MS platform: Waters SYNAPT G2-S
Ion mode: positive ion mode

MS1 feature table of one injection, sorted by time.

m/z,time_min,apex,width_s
408.356,24.57,4.2e2,11
422.463,24.61,5.7e2,9
332.299,24.62,5.5e2,12
763.209,24.63,5.7e2,5
836.214,24.70,5.8e2,9
111.091,24.70,5.6e2,10
376.350,24.73,5.1e2,12
984.273,24.77,4.4e2,3
402.404,24.78,5.4e2,6
837.226,24.78,4.3e2,7
836.236,24.78,7.6e2,2
429.081,24.78,4.2e2,6
1128.284,24.79,8.5e2,3
332.906,24.79,4.8e2,11
440.203,24.84,4.7e2,14
873.252,24.84,4.4e2,10
332.787,24.85,4.3e2,4
538.153,24.87,5.0e2,6
1129.283,24.95,7.6e2,7
